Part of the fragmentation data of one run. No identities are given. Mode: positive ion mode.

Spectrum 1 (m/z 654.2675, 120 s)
{"mass_to_charge": [166.086,257.059,355.120,356.091,356.123,423.140,425.155,438.155,440.167,455.155,471.178,472.183,521.200,537.224,538.228,539.231,555.170,555.254,556.173,556.257,592.238,593.239,607.262,608.268,609.266,610.269,611.282,619.251,620.233,621.235,625.271,625.315,637.260,638.261,639.247,654.268],
 "int": [0.069,0.085,0.102,0.066,0.098,0.110,0.110,0.070,0.066,0.124,0.086,0.191,0.076,0.190,1.000,0.463,0.251,0.333,0.124,0.137,0.302,0.149,0.165,0.099,0.133,0.081,0.081,0.128,0.309,0.181,0.097,0.090,0.636,0.363,0.100,0.116]}

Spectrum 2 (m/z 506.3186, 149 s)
{"mass_to_charge": [201.124,219.134,243.134,244.138,301.140],
 "int": [0.248,0.188,1.000,0.075,0.053]}

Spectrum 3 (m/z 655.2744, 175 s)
{"mass_to_charge": [231.079,237.033,239.048,241.027,255.043,257.058,293.058,295.074,309.053,310.085,311.069,312.101,313.084,321.053,323.069,327.064,336.101,338.080,338.115,339.065,340.132,356.090,378.148,404.127,419.138,421.153,422.137,426.169,437.149,438.156,439.163,537.224,538.229,556.296,636.257,655.271],
 "int": [0.114,0.211,0.185,0.102,0.267,0.338,0.121,0.360,0.161,0.132,0.171,0.123,0.091,0.094,0.090,0.146,0.143,0.306,0.136,0.119,0.148,0.171,0.169,0.149,0.278,0.127,0.174,0.154,0.128,0.135,0.098,0.169,0.113,0.147,0.092,1.000]}

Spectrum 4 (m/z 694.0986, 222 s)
{"mass_to_charge": [137.023,178.050,206.045,224.056,266.012,356.022,374.033,384.017,402.028,420.038,425.044,443.055,445.069,453.039,461.065,471.050,472.053,489.060,490.062,507.070,512.075,530.087,538.044,540.070,558.083,561.061,579.071,607.068],
 "int": [0.115,0.047,0.126,0.335,0.040,0.090,0.064,0.213,0.331,0.069,0.336,0.392,0.040,0.283,0.067,1.000,0.182,0.321,0.057,0.071,0.066,0.081,0.041,0.124,0.072,0.044,0.133,0.092]}

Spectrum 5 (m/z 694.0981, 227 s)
{"mass_to_charge": [137.023,206.045,224.056,356.023,374.033,384.018,402.028,420.040,425.044,443.055,444.056,453.039,461.065,471.050,472.052,489.060,490.061,507.069,512.077,530.087,540.072,558.082,561.061,579.071,607.064],
 "int": [0.111,0.130,0.354,0.083,0.084,0.168,0.374,0.065,0.305,0.382,0.054,0.260,0.070,1.000,0.201,0.389,0.045,0.063,0.059,0.056,0.107,0.099,0.045,0.098,0.071]}

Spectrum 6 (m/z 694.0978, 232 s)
{"mass_to_charge": [137.024,206.045,224.056,356.024,374.033,384.017,402.028,403.030,420.039,425.044,443.055,444.056,453.039,461.065,471.050,472.052,489.060,490.061,507.070,512.076,530.087,538.044,540.071,558.081,579.071,607.065],
 "int": [0.117,0.115,0.354,0.104,0.109,0.190,0.346,0.044,0.073,0.310,0.373,0.057,0.235,0.084,1.000,0.123,0.395,0.052,0.071,0.066,0.076,0.046,0.168,0.089,0.107,0.068]}

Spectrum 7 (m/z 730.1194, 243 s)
{"mass_to_charge": [137.023,178.050,196.061,224.056,314.995,333.006,356.023,374.033,384.017,402.028,403.031,415.061,420.038,425.044,438.050,443.054,444.058,453.039,461.066,471.050,472.053,489.060,490.061,507.070,508.073,520.033,538.043,540.070,558.081,576.092,579.070,607.064],
 "int": [0.141,0.065,0.160,1.000,0.074,0.057,0.110,0.135,0.198,0.473,0.050,0.052,0.199,0.082,0.042,0.201,0.051,0.130,0.282,0.874,0.136,0.692,0.100,0.285,0.047,0.043,0.057,0.203,0.083,0.119,0.065,0.061]}

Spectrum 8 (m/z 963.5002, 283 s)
{"mass_to_charge": [121.101,168.102,381.207,422.233,428.223,446.233,464.244,482.255,483.258],
 "int": [0.049,0.052,0.091,0.051,0.088,0.135,0.267,1.000,0.158]}

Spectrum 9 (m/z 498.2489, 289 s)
{"mass_to_charge": [105.070,109.065,110.096,112.076,128.034,131.086,135.044,140.071,141.055,143.086,145.101,147.081,149.060,150.091,159.117,165.055,166.087,168.102,171.117,173.132,178.086,203.070,213.127,235.112,263.143,265.122,279.138,305.154,416.222,426.206,444.217,462.229,464.242,480.239,482.254,498.245],
 "int": [0.125,0.125,0.110,0.123,0.128,0.177,0.138,0.130,0.181,0.122,0.156,0.110,0.125,0.108,0.170,0.146,0.119,0.119,0.670,0.219,0.125,0.113,0.214,0.113,0.120,0.110,0.122,0.125,0.136,0.128,0.226,0.332,0.132,0.570,0.309,1.000]}

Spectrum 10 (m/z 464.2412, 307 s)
{"mass_to_charge": [101.060,105.070,107.086,109.065,113.060,115.075,123.080,125.060,131.086,135.044,135.080,143.086,145.101,147.081,147.117,152.071,157.102,159.081,159.117,169.086,171.081,171.117,175.076,183.117,185.133,186.091,187.076,213.128,243.138,327.175,427.239,428.220,445.249,446.233,446.255,464.240],
 "int": [0.115,0.137,0.140,0.191,0.163,0.127,0.187,0.135,0.160,0.168,0.101,0.136,0.158,0.109,0.135,0.103,0.191,0.174,0.100,0.127,0.106,0.173,0.101,0.113,0.120,0.161,0.149,0.156,0.131,0.109,0.101,0.229,0.326,0.245,0.162,1.000]}

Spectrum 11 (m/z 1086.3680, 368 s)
{"mass_to_charge": [142.027,152.071,184.037,243.027,250.047,268.058,286.069,299.258,300.262,485.045],
 "int": [0.126,0.067,0.054,0.080,0.059,0.184,0.387,1.000,0.104,0.042]}

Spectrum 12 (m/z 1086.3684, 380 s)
{"mass_to_charge": [124.016,142.027,152.071,166.027,184.037,225.016,232.038,243.027,250.048,268.058,286.069,299.258,300.261,322.993,467.036,485.046],
 "int": [0.042,0.148,0.090,0.040,0.114,0.049,0.072,0.141,0.097,0.299,0.587,1.000,0.085,0.056,0.040,0.075]}

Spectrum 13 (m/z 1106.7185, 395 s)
{"mass_to_charge": [167.118,168.138,195.113,296.197,298.213,308.197,309.200,314.208,355.234,393.287,397.282,409.246,421.281,422.284,427.292,468.320,480.320,492.319,493.321,498.328,563.391,591.387,592.390,597.397,662.425,663.426,775.506],
 "int": [0.065,0.156,0.182,0.058,0.094,0.654,0.059,0.107,0.076,0.159,0.078,0.048,0.763,0.065,0.050,0.043,0.055,1.000,0.089,0.044,0.059,0.319,0.064,0.046,0.395,0.045,0.071]}

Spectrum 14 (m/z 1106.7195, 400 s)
{"mass_to_charge": [167.118,168.139,195.113,298.213,308.197,314.208,355.234,393.286,397.281,421.282,422.283,492.319,493.321,498.329,563.392,591.387,592.389,662.424,663.427,775.507,1070.696],
 "int": [0.063,0.138,0.221,0.047,0.650,0.072,0.073,0.131,0.077,0.883,0.094,1.000,0.145,0.051,0.071,0.358,0.106,0.397,0.082,0.090,0.043]}

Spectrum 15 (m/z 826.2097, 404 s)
{"mass_to_charge": [121.065,246.040,284.056,285.059,286.071,341.077,342.061,378.134,385.068,403.078,406.129,424.140,425.143],
 "int": [0.268,0.047,1.000,0.085,0.122,0.266,0.054,0.080,0.041,0.168,0.199,0.495,0.068]}

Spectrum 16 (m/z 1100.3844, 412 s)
{"mass_to_charge": [142.027,152.071,166.027,184.038,225.016,232.037,243.026,250.048,268.058,286.069,313.274,314.277,322.993,485.045],
 "int": [0.175,0.088,0.048,0.100,0.059,0.073,0.141,0.127,0.229,0.504,1.000,0.048,0.069,0.105]}

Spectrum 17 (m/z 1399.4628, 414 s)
{"mass_to_charge": [142.026,152.071,184.037,232.037,243.026,250.048,268.059,286.069,322.993,327.290,423.090,466.132,485.045,708.151,770.111,811.334,1114.393],
 "int": [0.117,0.089,0.060,0.064,0.107,0.049,0.163,0.488,0.048,1.000,0.074,0.092,0.117,0.066,0.052,0.041,0.069]}

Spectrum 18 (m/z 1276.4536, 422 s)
{"mass_to_charge": [142.027,152.071,184.037,232.037,243.027,250.048,268.058,286.069,327.290,328.293,423.091,467.036,485.047],
 "int": [0.093,0.053,0.048,0.055,0.099,0.054,0.197,0.419,1.000,0.049,0.050,0.043,0.094]}

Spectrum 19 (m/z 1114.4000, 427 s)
{"mass_to_charge": [127.039,142.027,152.071,166.027,184.037,232.037,243.027,250.048,268.058,286.069,322.993,327.290,328.293,379.020,423.090,477.262,485.046],
 "int": [0.041,0.192,0.081,0.057,0.108,0.066,0.142,0.089,0.279,0.593,0.074,1.000,0.092,0.055,0.044,0.048,0.092]}

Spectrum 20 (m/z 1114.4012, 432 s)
{"mass_to_charge": [127.039,142.027,152.071,184.037,232.037,243.027,250.048,268.058,286.069,322.993,327.290,328.293,379.019,423.090,485.047],
 "int": [0.050,0.125,0.086,0.107,0.064,0.135,0.110,0.245,0.536,0.040,1.000,0.095,0.047,0.046,0.092]}

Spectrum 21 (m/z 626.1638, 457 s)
{"mass_to_charge": [123.042,272.084,273.055,273.091,274.063,274.087,275.070,279.048,289.032,289.086,290.093,291.048,292.056,292.097,293.105,299.258,300.262,302.094,304.097,305.100,307.043,308.046,316.097,317.063,317.103,318.113,319.121,320.124,335.074],
 "int": [0.047,0.095,0.111,0.051,1.000,0.052,0.156,0.242,0.164,0.106,0.056,0.064,0.065,0.180,0.297,0.198,0.070,0.056,0.660,0.072,0.774,0.067,0.089,0.047,0.085,0.392,0.400,0.044,0.136]}

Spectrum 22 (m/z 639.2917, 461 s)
{"mass_to_charge": [155.010,313.274,314.277],
 "int": [0.081,1.000,0.125]}

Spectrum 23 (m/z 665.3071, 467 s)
{"mass_to_charge": [155.011,339.290,340.293],
 "int": [0.120,1.000,0.147]}

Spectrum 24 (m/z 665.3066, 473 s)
{"mass_to_charge": [155.010,339.290,340.293],
 "int": [0.108,1.000,0.141]}

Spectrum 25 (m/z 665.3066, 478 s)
{"mass_to_charge": [155.011,291.003,339.290,340.293],
 "int": [0.110,0.041,1.000,0.156]}

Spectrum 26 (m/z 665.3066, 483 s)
{"mass_to_charge": [155.011,339.290,340.293],
 "int": [0.113,1.000,0.147]}

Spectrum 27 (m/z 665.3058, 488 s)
{"mass_to_charge": [155.011,339.290,340.293,496.270],
 "int": [0.113,1.000,0.123,0.043]}

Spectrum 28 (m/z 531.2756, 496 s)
{"mass_to_charge": [119.086,120.089,123.042,133.065,137.057,197.078,263.128],
 "int": [1.000,0.055,0.117,0.134,0.075,0.043,0.045]}

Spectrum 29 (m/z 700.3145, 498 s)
{"mass_to_charge": [659.288,660.291,700.315],
 "int": [1.000,0.220,0.154]}

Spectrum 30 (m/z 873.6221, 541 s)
{"mass_to_charge": [441.298,442.301,455.314,456.317],
 "int": [0.896,0.112,1.000,0.134]}

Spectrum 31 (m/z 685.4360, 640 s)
{"mass_to_charge": [123.042,137.057,165.052,181.084,183.063,183.989,195.100,197.078,209.079,221.115,221.942,223.094,237.111,244.193,251.125,253.105,255.121,262.837,262.852,265.105,267.121,295.114,301.344,377.029,411.219,473.504,685.437],
 "int": [0.100,0.100,0.034,0.052,0.041,0.030,0.045,0.041,0.042,0.037,0.028,0.031,0.034,0.026,0.029,0.047,0.037,0.030,0.026,0.028,0.052,0.028,0.031,0.033,0.028,0.037,1.000]}

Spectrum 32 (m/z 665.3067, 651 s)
{"mass_to_charge": [155.011,291.003,339.290,340.293],
 "int": [0.102,0.043,1.000,0.152]}

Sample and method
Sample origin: Streptomyces sp.
MS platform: Q Exactive
Study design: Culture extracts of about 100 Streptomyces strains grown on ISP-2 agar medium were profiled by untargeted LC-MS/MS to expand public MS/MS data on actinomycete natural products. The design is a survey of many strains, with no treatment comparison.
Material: culture extract
Method: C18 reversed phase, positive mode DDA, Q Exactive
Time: 14 days
Extract: methanol
Medium: ISP-2 agar
Project: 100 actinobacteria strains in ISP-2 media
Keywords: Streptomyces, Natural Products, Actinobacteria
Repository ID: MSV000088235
